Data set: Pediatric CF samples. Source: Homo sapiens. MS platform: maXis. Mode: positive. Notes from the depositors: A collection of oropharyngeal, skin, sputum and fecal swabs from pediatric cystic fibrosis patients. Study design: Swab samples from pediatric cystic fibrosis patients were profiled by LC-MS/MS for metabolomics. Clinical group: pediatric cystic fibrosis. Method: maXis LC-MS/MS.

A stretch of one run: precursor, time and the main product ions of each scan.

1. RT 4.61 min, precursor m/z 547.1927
M/Z	int
429.122	23
339.112	29
338.104	244
337.102	1000
335.181	42
293.165	25
291.120	26
265.102	26
234.076	28
233.075	141

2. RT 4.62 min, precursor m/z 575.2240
M/Z	int
367.141	89
366.139	203
365.262	49
365.135	1000
338.140	45
338.104	142
337.101	785
265.131	43
262.102	51
261.107	345

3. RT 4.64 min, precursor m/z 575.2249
M/Z	int
367.140	76
366.137	176
365.133	1000
338.109	105
337.102	984
265.171	83
262.107	67
261.105	204
139.073	83
125.031	70

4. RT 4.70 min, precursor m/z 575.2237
M/Z	int
366.141	28
365.134	209
338.108	169
337.102	1000
262.111	39
261.107	323

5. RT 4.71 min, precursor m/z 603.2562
M/Z	int
412.209	29
373.062	31
366.137	466
365.135	1000
337.101	53
292.155	38
261.106	218
238.063	32
229.157	29
179.175	29

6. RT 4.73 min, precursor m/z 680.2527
M/Z	int
366.138	182
365.134	1000
338.105	109
337.102	424

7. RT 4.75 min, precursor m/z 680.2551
M/Z	int
367.141	39
366.136	263
365.134	1000
338.103	105
337.102	552

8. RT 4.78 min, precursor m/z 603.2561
M/Z	int
367.140	37
366.137	171
365.134	1000
262.116	21
261.109	148
243.093	26

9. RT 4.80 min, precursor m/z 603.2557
M/Z	int
367.141	49
366.138	160
365.133	1000
363.172	22
261.107	260

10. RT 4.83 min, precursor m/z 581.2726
M/Z	int
579.352	136
339.113	107
338.105	203
337.102	693
268.156	71
267.155	1000
266.200	67
265.141	106
207.131	67
177.094	86

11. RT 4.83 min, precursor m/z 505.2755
M/Z	int
268.159	183
267.156	1000
263.168	62
263.127	83
262.120	87
261.106	430
205.075	67
193.058	72
169.035	68
107.084	68

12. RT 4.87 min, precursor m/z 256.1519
M/Z	int
215.020	120
202.015	52
197.008	65
178.996	39
163.071	126
160.991	59
106.032	153
105.031	1000
78.038	45
77.035	81

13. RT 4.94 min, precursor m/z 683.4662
M/Z	int
387.207	59
372.228	45
371.225	165
366.137	139
365.133	143
355.230	59
354.231	156
353.228	1000
338.105	45
337.099	74

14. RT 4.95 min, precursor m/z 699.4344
M/Z	int
699.439	172
388.209	232
387.203	1000
370.196	144
369.195	475
367.203	136
366.140	66
365.133	125
353.224	107
163.073	109

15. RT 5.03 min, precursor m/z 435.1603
M/Z	int
435.158	1000
433.222	129
245.137	85
235.132	96
235.092	87
199.043	100
198.089	102
179.029	100
175.071	92
133.099	117

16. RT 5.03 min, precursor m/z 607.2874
M/Z	int
367.139	131
366.138	235
365.136	268
343.046	72
338.107	138
337.101	1000
293.171	313
287.195	71
267.150	107
265.144	85

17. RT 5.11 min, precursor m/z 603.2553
M/Z	int
601.361	55
366.135	272
365.134	1000
341.149	52
337.104	156
261.106	159
259.089	133
183.095	91
115.020	52
107.046	53

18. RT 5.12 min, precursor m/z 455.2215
M/Z	int
455.223	1000
285.118	339
268.123	184
267.120	146
247.098	361
245.134	248
230.091	150
229.089	269
227.122	143
211.090	244

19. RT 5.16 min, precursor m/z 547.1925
M/Z	int
430.182	23
339.111	47
338.103	205
337.102	1000
298.027	22
247.085	24
235.125	22
233.076	139
162.079	27
133.097	22

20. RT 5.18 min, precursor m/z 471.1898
M/Z	int
471.185	417
319.105	189
301.098	562
283.084	171
263.081	642
261.109	340
246.068	204
245.064	1000
227.122	107
227.057	320

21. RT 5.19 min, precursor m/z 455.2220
M/Z	int
455.223	1000
286.120	74
285.117	245
249.098	64
247.100	279
231.088	61
230.093	65
229.089	392
227.127	109
211.084	117

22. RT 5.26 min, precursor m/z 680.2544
M/Z	int
367.142	36
366.137	225
365.134	1000
351.211	26
338.107	87
337.103	471

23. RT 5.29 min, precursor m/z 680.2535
M/Z	int
367.140	36
366.136	197
365.134	1000
338.106	99
337.102	529

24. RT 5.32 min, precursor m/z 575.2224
M/Z	int
439.072	28
369.085	29
366.138	215
365.134	552
339.110	32
338.104	192
337.103	1000
262.110	100
261.104	316
261.067	31

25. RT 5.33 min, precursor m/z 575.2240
M/Z	int
484.321	29
367.168	28
366.136	208
365.132	496
363.287	26
338.108	273
337.102	1000
321.210	40
261.107	469
233.079	67

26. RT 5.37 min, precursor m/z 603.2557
M/Z	int
601.349	110
425.349	100
366.137	452
365.190	106
365.134	1000
337.102	271
291.153	116
261.110	246
249.123	86
235.095	88

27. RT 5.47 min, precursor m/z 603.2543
M/Z	int
381.179	85
366.140	225
365.135	1000
337.096	103
293.138	90
291.186	60
262.116	97
261.106	209
211.133	60
194.118	66

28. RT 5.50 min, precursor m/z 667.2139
M/Z	int
665.441	28
609.260	45
549.227	27
354.101	139
353.181	24
353.098	1000
353.053	25
338.110	58
337.102	471
227.142	37

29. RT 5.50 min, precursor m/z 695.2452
M/Z	int
693.354	75
502.292	67
381.089	123
366.138	255
365.132	1000
363.214	80
354.098	186
353.095	918
337.103	387
335.029	62

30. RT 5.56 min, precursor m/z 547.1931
M/Z	int
545.362	27
365.127	27
339.114	33
338.108	219
337.102	1000
329.141	24
278.159	21
234.079	31
233.079	72
231.261	23

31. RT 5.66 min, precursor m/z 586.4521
M/Z	int
551.406	56
371.226	110
365.127	80
351.182	69
339.109	99
338.104	341
337.103	1000
273.143	62
167.065	60
109.095	56

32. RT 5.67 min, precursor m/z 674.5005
M/Z	int
639.466	177
458.014	63
365.133	1000
361.225	61
361.191	124
360.190	61
337.102	592
335.227	70
163.070	508
149.056	194

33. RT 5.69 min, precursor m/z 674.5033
M/Z	int
479.292	86
365.134	1000
337.100	371
269.137	68
237.107	66
177.110	150
164.072	128
163.074	562
149.058	404
133.084	116

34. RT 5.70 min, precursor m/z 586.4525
M/Z	int
551.416	148
339.102	127
338.109	711
337.102	1000
335.085	101
270.132	93
255.199	143
202.899	112
179.175	184
89.058	146

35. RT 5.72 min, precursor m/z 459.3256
M/Z	int
459.331	1000
417.081	108
399.074	100
378.805	84
371.248	76
269.168	69
175.071	66
149.056	95
133.097	132
97.058	72

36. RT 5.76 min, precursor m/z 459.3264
M/Z	int
459.327	1000
457.306	121
399.074	121
393.310	85
333.184	93
233.078	165
215.027	87
202.103	104
197.070	122
134.080	87

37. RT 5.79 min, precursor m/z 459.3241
M/Z	int
459.326	1000
299.158	68
285.067	138
229.081	74
227.134	75
215.023	88
207.111	76
142.090	92
137.055	87
135.109	72

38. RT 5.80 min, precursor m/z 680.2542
M/Z	int
367.138	43
366.137	243
365.134	1000
338.109	102
337.103	553

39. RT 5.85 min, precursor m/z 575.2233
M/Z	int
366.136	108
366.100	56
365.132	665
338.104	312
337.104	1000
262.121	67
261.105	349
233.076	83
209.073	59
189.104	65

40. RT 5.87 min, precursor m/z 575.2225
M/Z	int
391.177	48
366.135	178
365.132	795
339.117	46
338.104	210
337.106	1000
261.107	475
233.081	55
141.088	55
125.094	87

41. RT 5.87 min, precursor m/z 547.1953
M/Z	int
545.341	40
355.211	22
338.107	256
337.102	1000
337.064	32
233.076	205

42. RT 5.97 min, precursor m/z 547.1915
M/Z	int
545.350	42
338.107	183
337.102	1000
249.179	21
233.080	66
164.917	38

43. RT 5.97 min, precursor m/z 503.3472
M/Z	int
503.353	1000
501.289	116
390.114	131
348.136	113
347.170	110
339.706	88
317.168	106
267.188	97
261.112	90
259.086	89

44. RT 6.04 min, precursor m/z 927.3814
M/Z	int
927.384	1000
924.006	219
923.020	479
868.351	138
765.419	117
728.367	93
323.187	113
233.079	105
217.046	93
169.041	98

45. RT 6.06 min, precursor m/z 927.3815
M/Z	int
927.382	1000
924.025	137
923.014	361
867.363	225
487.262	137
437.192	285
338.106	114
337.105	132
224.870	92
224.136	121

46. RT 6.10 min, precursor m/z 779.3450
M/Z	int
649.024	56
466.071	75
439.199	89
438.191	285
437.191	1000
415.129	54
365.134	245
253.104	61
245.123	61
121.060	70

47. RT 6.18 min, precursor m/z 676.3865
M/Z	int
366.138	124
365.134	1000
338.107	65
337.103	521
227.125	26
163.072	68

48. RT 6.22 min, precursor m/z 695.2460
M/Z	int
693.425	66
395.242	48
384.241	49
382.139	169
381.127	1000
365.136	185
338.111	54
337.105	337
335.224	77
243.099	62

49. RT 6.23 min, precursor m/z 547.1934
M/Z	int
545.346	74
339.108	28
338.106	107
337.101	1000
335.209	26
307.180	33
234.079	29
233.076	118
160.996	24
97.064	25

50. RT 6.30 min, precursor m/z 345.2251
M/Z	int
327.179	95
231.180	106
215.024	103
163.109	134
163.071	312
158.071	99
138.102	125
108.049	124
106.030	97
105.030	1000

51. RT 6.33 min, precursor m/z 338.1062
M/Z	int
338.111	627
262.101	163
212.063	165
200.997	185
198.015	257
197.058	234
182.993	185
149.053	197
106.034	468
105.029	1000

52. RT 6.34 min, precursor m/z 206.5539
M/Z	int
202.011	203
199.040	279
198.009	130
197.009	1000
184.000	235
179.000	622
160.987	595
106.035	146
105.029	961
83.060	148

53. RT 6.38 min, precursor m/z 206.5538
M/Z	int
202.011	206
199.042	127
198.008	72
197.009	758
183.999	128
178.997	451
160.991	180
147.981	61
106.034	152
105.029	1000

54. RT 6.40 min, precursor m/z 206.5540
M/Z	int
202.012	106
198.010	80
197.010	446
178.999	458
160.989	409
150.064	68
147.976	89
106.033	69
105.029	1000
77.035	73

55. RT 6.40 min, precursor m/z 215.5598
M/Z	int
202.011	354
198.017	98
197.010	898
184.000	266
178.998	974
165.991	243
160.988	499
107.038	91
105.029	1000
77.035	128

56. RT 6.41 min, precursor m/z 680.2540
M/Z	int
367.141	37
366.137	184
365.134	1000
338.107	69
337.102	451

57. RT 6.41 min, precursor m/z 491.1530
M/Z	int
476.115	64
475.104	137
389.085	31
371.072	52
335.095	100
334.094	1000
273.072	26
150.058	39
149.057	242
105.029	70

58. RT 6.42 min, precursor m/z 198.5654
M/Z	int
182.036	211
181.030	965
172.087	180
163.016	255
156.117	193
145.005	215
129.074	228
105.029	1000
100.033	180
77.002	213

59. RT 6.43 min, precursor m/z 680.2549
M/Z	int
367.140	39
366.137	200
365.134	1000
339.108	23
338.104	90
337.102	412

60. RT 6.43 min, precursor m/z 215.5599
M/Z	int
202.008	223
197.008	333
183.997	148
179.000	548
178.106	111
160.987	685
149.040	108
105.030	1000
95.083	93
77.035	145

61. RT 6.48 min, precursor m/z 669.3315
M/Z	int
669.329	150
392.234	153
391.236	552
374.226	164
373.224	1000
371.204	129
355.212	289
353.077	269
337.103	129
261.100	129

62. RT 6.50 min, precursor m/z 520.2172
M/Z	int
502.312	23
337.107	32
285.142	23
193.083	90
184.069	144
150.058	85
149.055	1000
105.029	106
99.040	25
86.089	23

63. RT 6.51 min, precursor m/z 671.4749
M/Z	int
669.458	152
391.234	547
373.221	1000
371.206	172
357.150	186
355.212	204
337.103	264
247.080	161
163.072	646
149.057	524

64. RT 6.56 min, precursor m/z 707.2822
M/Z	int
395.246	43
393.256	71
391.240	281
367.144	75
366.137	231
366.103	81
365.135	1000
337.103	149
231.063	39
123.074	39

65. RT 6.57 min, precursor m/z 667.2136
M/Z	int
371.206	138
365.134	63
353.094	76
339.110	82
338.108	260
337.236	147
337.102	1000
247.079	61
233.073	137
215.057	78

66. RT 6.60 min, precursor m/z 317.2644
M/Z	int
213.085	37
205.077	40
205.014	58
150.060	161
149.056	718
106.033	80
105.029	1000
97.096	40
95.081	87
78.038	46

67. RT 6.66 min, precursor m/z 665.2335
M/Z	int
369.186	31
365.148	38
353.199	43
353.075	42
352.123	192
351.119	1000
338.107	96
337.156	32
337.103	721
323.147	40

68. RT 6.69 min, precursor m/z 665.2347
M/Z	int
663.419	29
663.381	21
365.139	21
352.119	187
351.119	1000
339.106	23
338.107	131
337.103	799
177.112	20

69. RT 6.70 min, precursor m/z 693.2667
M/Z	int
691.464	39
381.109	68
367.140	51
366.135	150
365.135	1000
352.167	37
352.124	144
351.120	578
338.108	37
337.098	79

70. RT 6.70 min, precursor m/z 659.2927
M/Z	int
407.734	59
365.144	132
351.121	156
346.180	272
345.177	1000
289.110	113
163.069	70
153.089	58
149.056	126
139.109	69

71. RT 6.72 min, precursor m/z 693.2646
M/Z	int
691.449	92
637.346	70
411.234	71
367.136	105
366.138	158
365.134	1000
352.122	182
351.117	343
337.102	187
224.877	71

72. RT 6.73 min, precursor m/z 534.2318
M/Z	int
351.143	26
193.083	90
150.059	119
149.056	1000
113.056	45
105.029	121

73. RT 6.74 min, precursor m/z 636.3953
M/Z	int
539.275	155
365.135	520
338.106	187
337.105	726
325.196	148
320.225	487
319.224	1000
319.167	158
149.054	149
133.085	146

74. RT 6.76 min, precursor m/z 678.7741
M/Z	int
367.138	31
366.136	208
365.133	1000
338.106	102
337.103	468
177.108	23
133.082	24

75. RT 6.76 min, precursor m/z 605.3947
M/Z	int
605.392	221
603.409	74
366.139	124
365.130	332
338.111	129
337.105	1000
291.188	80
247.205	75
177.109	188
133.080	169

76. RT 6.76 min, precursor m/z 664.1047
M/Z	int
365.131	271
355.225	158
351.117	664
347.158	230
338.105	293
337.102	1000
291.228	354
177.110	317
133.081	203
89.055	171

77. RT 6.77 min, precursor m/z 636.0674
M/Z	int
407.204	177
366.136	178
365.133	577
337.101	1000
320.226	167
319.221	781
291.229	237
247.203	237
177.108	409
133.082	338

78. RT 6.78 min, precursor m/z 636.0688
M/Z	int
365.128	407
338.106	183
337.104	1000
319.222	552
291.229	311
247.203	209
221.137	327
177.110	451
175.093	235
133.082	801

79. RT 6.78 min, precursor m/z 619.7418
M/Z	int
338.110	267
337.102	1000
307.221	162
291.235	164
273.222	148
265.162	192
221.135	298
177.107	303
133.083	558
121.063	197

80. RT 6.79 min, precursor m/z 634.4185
M/Z	int
366.138	207
365.133	679
338.109	213
337.103	1000
319.220	556
291.230	465
247.204	619
221.136	356
177.107	791
133.083	879

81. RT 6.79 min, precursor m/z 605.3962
M/Z	int
605.388	763
407.204	243
365.133	670
338.107	234
337.105	1000
291.190	296
221.137	236
177.107	581
165.088	250
133.083	736

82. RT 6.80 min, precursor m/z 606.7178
M/Z	int
495.254	247
409.345	362
365.132	301
338.105	315
337.101	835
291.229	283
247.203	340
177.108	501
133.082	1000
89.054	279

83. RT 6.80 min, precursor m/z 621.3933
M/Z	int
365.133	60
338.105	200
337.104	1000
291.231	84
247.204	80
219.120	45
178.112	46
177.109	171
147.077	45
133.081	174

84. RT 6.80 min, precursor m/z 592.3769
M/Z	int
495.250	333
365.137	441
337.105	937
307.089	434
291.230	649
283.173	369
247.202	525
209.113	356
177.107	942
133.082	1000

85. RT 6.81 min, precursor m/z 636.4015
M/Z	int
366.137	336
365.134	650
337.105	1000
319.224	490
291.235	329
247.203	285
177.110	497
165.088	260
133.083	517
89.057	285

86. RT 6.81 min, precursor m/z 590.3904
M/Z	int
495.249	225
451.228	213
337.100	393
307.092	364
291.227	511
247.202	530
209.113	332
177.110	557
133.082	1000
121.060	311

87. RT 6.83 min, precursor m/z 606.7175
M/Z	int
407.201	234
365.134	291
337.101	1000
292.232	170
291.230	242
283.176	192
247.202	302
221.135	213
177.109	460
133.081	312

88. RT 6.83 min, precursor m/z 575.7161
M/Z	int
451.227	220
407.204	205
365.134	909
338.106	260
337.102	1000
291.232	274
261.110	423
247.202	405
177.110	353
133.082	723

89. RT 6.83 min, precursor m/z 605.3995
M/Z	int
451.223	121
365.134	1000
338.104	118
337.100	736
291.226	127
248.207	179
247.203	249
177.108	290
133.083	562
131.067	123

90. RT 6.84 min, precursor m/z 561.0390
M/Z	int
451.232	268
407.204	329
337.101	269
291.229	279
247.202	446
221.136	265
177.111	703
165.088	232
133.082	1000
121.060	233

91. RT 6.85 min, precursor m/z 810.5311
M/Z	int
810.536	1000
802.517	168
802.022	185
335.258	186
291.229	372
221.136	206
177.107	273
165.087	166
133.082	592
131.068	197

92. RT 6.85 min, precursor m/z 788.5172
M/Z	int
788.515	1000
780.506	231
779.996	328
291.227	802
247.200	344
221.135	221
177.109	369
133.082	769
131.068	285
89.056	263

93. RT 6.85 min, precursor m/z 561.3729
M/Z	int
451.229	193
291.230	500
247.203	178
221.138	170
177.109	373
165.088	329
133.082	1000
131.066	201
121.059	214
89.055	315

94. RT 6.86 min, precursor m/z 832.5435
M/Z	int
832.544	1000
824.537	193
771.460	125
365.131	143
335.254	115
291.227	171
219.115	122
191.102	108
177.108	237
133.082	223

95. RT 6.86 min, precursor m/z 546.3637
M/Z	int
451.230	383
337.103	981
291.230	817
283.172	258
247.203	702
177.109	803
165.086	229
133.083	1000
121.061	319
89.054	226

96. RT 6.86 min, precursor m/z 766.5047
M/Z	int
766.505	903
758.494	280
335.254	245
291.230	644
247.202	444
221.135	232
177.109	779
133.083	1000
131.066	226
117.090	194

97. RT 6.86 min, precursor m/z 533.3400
M/Z	int
495.253	214
451.234	181
407.204	193
291.230	356
247.201	235
177.109	507
165.085	172
133.082	1000
121.061	293
89.054	293

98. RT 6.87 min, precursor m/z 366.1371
M/Z	int
349.263	778
343.201	615
307.146	711
253.027	771
192.122	571
190.957	704
173.021	652
167.135	615
164.079	897
95.046	1000

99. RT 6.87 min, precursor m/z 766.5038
M/Z	int
766.502	1000
757.997	188
365.133	147
291.230	397
247.203	183
221.134	175
199.122	156
177.109	464
175.094	180
133.081	894

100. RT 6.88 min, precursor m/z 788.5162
M/Z	int
788.519	1000
779.998	342
445.231	288
335.256	257
292.231	219
291.231	546
247.204	303
221.139	302
177.108	785
133.082	710

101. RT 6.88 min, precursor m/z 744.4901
M/Z	int
744.490	655
735.982	204
291.229	677
247.204	303
221.137	254
177.109	715
175.091	303
133.082	1000
131.063	197
89.055	215

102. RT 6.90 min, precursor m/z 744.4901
M/Z	int
744.491	1000
735.976	296
291.231	898
273.216	266
247.203	432
221.134	403
177.109	897
175.092	281
133.082	881
131.067	250

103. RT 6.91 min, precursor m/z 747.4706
M/Z	int
747.466	709
745.492	344
744.986	498
744.488	494
291.231	597
247.205	268
221.135	398
177.108	819
133.082	1000
89.054	271

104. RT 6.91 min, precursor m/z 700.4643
M/Z	int
700.464	244
291.229	679
247.203	378
221.134	284
177.109	800
175.094	196
165.087	211
163.072	647
133.082	1000
131.066	188

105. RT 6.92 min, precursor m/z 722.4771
M/Z	int
722.479	828
714.467	233
713.965	243
335.256	236
291.228	1000
247.202	366
221.135	419
177.108	654
175.094	259
133.082	938

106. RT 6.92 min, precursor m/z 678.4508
M/Z	int
678.446	35
366.137	159
365.133	800
338.106	186
337.102	1000
291.229	98
247.203	52
221.135	47
177.107	101
133.082	138

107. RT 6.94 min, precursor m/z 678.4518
M/Z	int
366.138	186
365.134	1000
338.105	155
337.102	931
291.229	150
247.202	74
221.135	59
177.109	122
133.083	154
89.055	83

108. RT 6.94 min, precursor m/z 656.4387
M/Z	int
656.437	264
335.257	291
291.231	995
247.202	607
221.134	531
188.099	254
177.108	951
165.088	243
133.082	1000
89.056	278

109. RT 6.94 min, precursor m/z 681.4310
M/Z	int
681.431	73
678.448	57
366.138	193
365.134	1000
338.105	186
337.102	915
291.229	158
247.203	71
177.110	81
133.082	142

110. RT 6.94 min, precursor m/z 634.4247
M/Z	int
634.420	155
365.135	620
337.101	413
291.231	660
283.172	203
273.220	195
247.202	344
221.135	227
177.107	509
133.082	1000

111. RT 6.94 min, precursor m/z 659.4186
M/Z	int
659.418	312
656.437	261
365.132	293
291.230	1000
247.201	589
221.136	372
177.109	923
175.094	297
133.082	967
131.066	274

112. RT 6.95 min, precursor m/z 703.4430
M/Z	int
703.440	192
701.457	82
700.470	109
365.134	1000
291.231	240
247.202	147
221.135	103
177.108	451
163.072	233
133.082	418

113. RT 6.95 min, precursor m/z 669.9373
M/Z	int
636.382	163
371.161	152
365.138	233
291.232	385
247.202	451
177.107	934
175.095	264
163.071	151
133.082	1000
89.053	244

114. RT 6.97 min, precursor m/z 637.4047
M/Z	int
451.230	234
365.134	346
337.101	237
291.229	858
247.202	527
221.134	335
210.114	248
177.109	699
165.088	243
133.081	1000

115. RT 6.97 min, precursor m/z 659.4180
M/Z	int
659.418	255
461.361	258
451.225	242
291.229	961
247.203	478
221.136	373
177.108	1000
165.086	243
133.082	703
89.055	284

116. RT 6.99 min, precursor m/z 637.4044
M/Z	int
637.401	377
365.131	503
337.102	787
292.236	409
291.229	958
247.204	334
177.110	1000
175.091	369
165.084	410
133.081	726

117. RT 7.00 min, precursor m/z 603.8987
M/Z	int
601.478	343
583.434	378
425.344	326
365.134	865
337.103	1000
291.231	442
261.108	792
247.204	523
177.111	350
133.082	994

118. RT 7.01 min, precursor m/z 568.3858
M/Z	int
291.229	272
283.172	98
247.204	276
193.083	409
177.108	327
165.087	128
149.056	1000
133.082	477
121.060	102
89.055	171
